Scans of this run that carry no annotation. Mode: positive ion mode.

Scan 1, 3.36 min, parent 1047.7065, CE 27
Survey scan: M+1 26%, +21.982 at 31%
184.072	999
185.076	245
186.076	200
524.359	122
486.263	112
485.262	100
545.339	77
544.336	74
146.981	73
487.267	71
523.356	70
86.096	68
525.363	58
546.340	49

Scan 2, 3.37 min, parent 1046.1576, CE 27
184.072	999
185.075	181
523.355	100
524.358	69
522.352	63
186.076	60
485.260	41
544.334	37

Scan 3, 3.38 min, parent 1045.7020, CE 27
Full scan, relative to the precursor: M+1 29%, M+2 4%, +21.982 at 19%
184.072	999
185.075	175
485.260	105
544.333	98
523.355	96
522.352	62
186.076	54
524.358	54
146.981	44
86.096	34

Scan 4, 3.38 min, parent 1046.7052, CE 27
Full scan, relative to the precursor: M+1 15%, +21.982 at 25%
184.072	999
185.075	250
485.260	127
186.076	126
486.264	103
544.333	95
146.981	88
545.336	84
523.355	75
524.357	70
86.096	58
522.351	41
525.359	37

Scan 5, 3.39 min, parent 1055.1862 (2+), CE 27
544.333	999
184.072	921
485.260	457
522.351	346
104.106	219
545.336	163
198.088	119
146.981	102
86.096	81
794.009	81
523.353	76
173.499	69
1065.678	65
1055.177	65
504.341	65
794.512	64
486.264	62
533.338	58
536.365	43
1043.694	40
339.287	33

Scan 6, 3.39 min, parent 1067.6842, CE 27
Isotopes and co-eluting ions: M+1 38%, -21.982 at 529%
486.263	999
545.337	946
485.260	839
544.333	730
146.981	725
546.339	521
487.266	500
339.287	156
86.096	145
340.290	118
147.984	66
104.106	50
341.293	48
198.087	46
361.268	33

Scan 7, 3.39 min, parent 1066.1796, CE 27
544.333	999
485.260	972
146.981	343
339.287	138
545.337	117
486.264	104
86.096	95
361.268	32

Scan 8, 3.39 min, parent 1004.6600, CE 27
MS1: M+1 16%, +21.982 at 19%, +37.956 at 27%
184.072	999
185.076	282
186.076	160
523.355	96
524.268	87
525.273	79
524.358	76
525.362	38
86.096	37
522.353	34

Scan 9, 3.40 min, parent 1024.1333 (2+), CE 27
544.333	999
485.260	435
545.337	122
184.072	80
146.981	80
486.263	40

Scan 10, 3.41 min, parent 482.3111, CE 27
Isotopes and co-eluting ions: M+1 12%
341.293	999
339.287	275
340.290	201

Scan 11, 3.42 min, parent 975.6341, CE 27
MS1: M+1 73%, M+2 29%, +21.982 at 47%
184.072	999
496.336	245
104.106	143
522.352	122
478.325	46

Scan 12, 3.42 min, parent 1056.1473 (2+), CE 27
544.333	999
485.260	605
545.336	259
184.072	215
146.981	190
486.263	110
339.287	66
104.106	63
86.096	55
522.351	51
198.087	37
185.075	31
523.355	31

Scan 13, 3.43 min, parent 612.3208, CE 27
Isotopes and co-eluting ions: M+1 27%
485.260	999
544.333	740
146.981	461
339.287	233
86.096	105
361.268	31

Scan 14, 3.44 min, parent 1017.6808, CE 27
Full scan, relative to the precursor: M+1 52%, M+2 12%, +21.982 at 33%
184.072	999
496.336	245
104.106	152
522.351	139
478.325	56

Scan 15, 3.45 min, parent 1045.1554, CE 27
184.072	999
185.075	106
523.355	103
522.352	101
485.260	39
544.334	39

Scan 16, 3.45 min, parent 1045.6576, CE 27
184.072	999
485.260	283
544.333	252
185.075	168
146.981	116
523.355	82
522.352	71
524.358	57
339.287	49
86.096	46
186.076	46
545.337	45
486.264	36
104.106	32

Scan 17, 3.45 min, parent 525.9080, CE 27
184.072	999
186.076	646
185.075	545
187.080	149
86.096	36
507.350	31

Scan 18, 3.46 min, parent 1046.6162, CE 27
184.072	999
485.260	448
544.333	350
146.981	341
545.336	303
486.264	284
185.075	228
186.076	127
339.287	92
523.355	89
86.096	80
524.356	56
340.291	47
104.106	42
522.351	40
546.339	32
524.271	32
525.359	32
487.267	31

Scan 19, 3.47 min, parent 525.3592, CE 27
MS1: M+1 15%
184.072	999
186.076	623
185.075	551
187.080	131
525.360	37
507.350	36

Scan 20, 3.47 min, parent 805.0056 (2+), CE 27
544.333	999
485.260	731
146.981	250
545.336	112
339.287	100
486.263	63
86.096	61

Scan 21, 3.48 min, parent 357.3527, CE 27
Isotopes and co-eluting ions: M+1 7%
357.353	999
339.342	30
106.086	14
88.075	11

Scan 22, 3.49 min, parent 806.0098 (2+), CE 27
544.333	999
485.260	777
545.337	630
486.263	395
146.981	384
339.287	110
546.340	100
86.096	84
487.266	61
340.290	47

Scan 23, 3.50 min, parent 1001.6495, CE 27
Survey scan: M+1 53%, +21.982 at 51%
184.072	999
522.352	175
504.341	41

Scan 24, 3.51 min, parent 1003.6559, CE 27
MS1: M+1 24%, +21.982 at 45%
184.072	999
524.269	259
185.076	188
523.355	112
524.358	74
522.351	60
186.076	57
104.106	42
339.286	30

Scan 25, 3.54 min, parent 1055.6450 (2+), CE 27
544.333	999
485.260	568
104.106	295
184.072	260
545.336	202
146.981	141
522.353	130
173.499	75
486.264	66
86.096	59
560.309	56
339.287	47
523.353	44
501.237	38
409.916	32

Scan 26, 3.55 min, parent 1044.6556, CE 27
184.072	999
523.355	181
522.351	169
104.106	127
185.076	94
505.344	43
485.261	39
504.341	38
544.333	37

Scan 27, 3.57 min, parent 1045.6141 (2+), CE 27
184.072	999
544.333	948
523.355	579
485.260	507
104.106	459
522.351	394
524.358	320
185.075	163
545.337	140
146.981	79
504.342	73
524.269	65
173.504	53
505.344	52
561.309	50
86.096	50
486.263	50
186.076	45
560.307	41
501.234	37
105.110	34
173.494	34
339.287	30

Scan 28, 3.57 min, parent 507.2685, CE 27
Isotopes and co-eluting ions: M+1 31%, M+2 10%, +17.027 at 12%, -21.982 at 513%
507.268	999
359.180	8

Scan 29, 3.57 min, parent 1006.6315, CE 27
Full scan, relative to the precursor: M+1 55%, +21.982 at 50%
184.072	999
522.352	320
104.106	213
504.341	92
86.096	31

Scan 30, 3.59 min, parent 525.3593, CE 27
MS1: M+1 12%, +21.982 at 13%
184.072	999
186.076	598
185.076	515
104.106	354
525.360	251
105.110	149
507.350	139
187.080	128
86.096	40
340.290	35

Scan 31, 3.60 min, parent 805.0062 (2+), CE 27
544.333	999
485.260	821
104.106	427
146.981	137
545.336	95
486.263	80
86.096	61
339.287	51
173.504	41

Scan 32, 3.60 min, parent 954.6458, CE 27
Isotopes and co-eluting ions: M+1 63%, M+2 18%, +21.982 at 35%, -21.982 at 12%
485.260	999
544.333	790
104.106	425
146.981	181
339.286	87
86.095	41

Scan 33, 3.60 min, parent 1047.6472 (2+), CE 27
544.333	999
485.260	591
104.106	370
545.337	274
486.263	144
146.981	69
546.338	51
184.072	39
86.096	36
173.499	31

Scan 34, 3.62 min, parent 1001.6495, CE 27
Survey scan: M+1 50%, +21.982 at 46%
184.072	999
522.351	599
104.106	289
504.341	142

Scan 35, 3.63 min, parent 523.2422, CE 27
184.072	999
104.106	298
185.075	237
505.345	106
105.110	69

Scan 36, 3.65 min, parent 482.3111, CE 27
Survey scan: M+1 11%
341.293	999
339.287	269
340.290	214
310.309	174

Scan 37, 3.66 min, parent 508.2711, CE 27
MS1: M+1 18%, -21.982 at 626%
508.271	999
184.072	16
360.184	5

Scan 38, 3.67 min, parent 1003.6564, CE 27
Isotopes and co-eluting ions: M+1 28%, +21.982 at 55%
184.072	999
524.269	428
104.106	426
523.355	286
524.358	230
522.351	215
185.075	165
463.216	128
505.345	74
459.245	66
506.348	66
186.076	63
105.110	57
86.096	45
544.333	40
504.340	38
148.844	37
339.287	36

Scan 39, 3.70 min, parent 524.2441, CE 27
184.072	999
185.076	393
104.106	368
186.076	283
506.348	141
105.110	123
463.217	43
86.096	32

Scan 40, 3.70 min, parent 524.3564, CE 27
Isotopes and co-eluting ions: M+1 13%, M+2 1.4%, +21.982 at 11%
184.072	999
185.076	405
104.106	362
186.076	286
524.358	231
506.348	139
105.110	116
86.096	36
463.217	36

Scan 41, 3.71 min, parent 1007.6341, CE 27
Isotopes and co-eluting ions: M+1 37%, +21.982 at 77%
184.072	999
104.106	322
522.351	262
523.355	229
185.075	99
523.242	85
504.341	80
505.345	69

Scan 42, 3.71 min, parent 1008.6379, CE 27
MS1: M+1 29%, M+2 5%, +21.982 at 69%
184.072	999
104.106	375
523.355	281
522.352	203
185.075	201
524.358	156
523.242	89
524.241	75
505.345	70
186.076	59
504.339	52
86.096	46
506.348	43
105.110	40

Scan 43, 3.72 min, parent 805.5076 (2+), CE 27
544.333	999
485.260	817
104.106	531
545.336	246
486.264	170
146.981	128
507.269	63
86.096	60
339.287	59

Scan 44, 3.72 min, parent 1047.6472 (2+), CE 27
544.333	999
485.260	594
104.106	418
545.336	266
486.264	110
146.981	68
173.497	56
546.340	51
86.096	41
339.287	41
487.266	32
184.072	31

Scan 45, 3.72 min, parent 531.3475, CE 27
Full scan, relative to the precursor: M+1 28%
133.100	999
134.104	465
171.100	223
189.111	218
149.095	194
150.098	98
172.104	94
190.114	87
153.090	87
111.080	55
154.093	47
486.290	40
85.064	34
147.079	33
127.074	33

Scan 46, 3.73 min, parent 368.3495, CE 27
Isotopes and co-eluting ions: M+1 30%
309.276	999
368.350	247

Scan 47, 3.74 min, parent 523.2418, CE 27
184.072	999
104.106	288
185.075	234
505.345	100
105.110	67

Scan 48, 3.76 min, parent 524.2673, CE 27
184.072	999
185.076	400
104.106	341
186.076	274
506.348	127
105.110	111
463.217	44
86.096	33

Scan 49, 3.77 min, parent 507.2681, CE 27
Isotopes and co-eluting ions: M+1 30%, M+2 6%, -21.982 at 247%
507.268	999
359.180	12

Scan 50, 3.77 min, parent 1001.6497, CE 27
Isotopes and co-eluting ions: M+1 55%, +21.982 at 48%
184.072	999
522.351	604
104.106	257
504.341	142

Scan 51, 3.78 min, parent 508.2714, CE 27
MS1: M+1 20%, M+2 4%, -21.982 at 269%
508.271	999
336.323	11
367.282	8
360.183	7
184.072	6

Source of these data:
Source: Helicoverpa armigera
Mass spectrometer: Thermo Fusion Tribrid Orbitrap
Sample: time: late response (48 h); medium: artificial diet; material: whole larvae; treatment: artificial diet (control); method: positive mode; sample source: Late
Title: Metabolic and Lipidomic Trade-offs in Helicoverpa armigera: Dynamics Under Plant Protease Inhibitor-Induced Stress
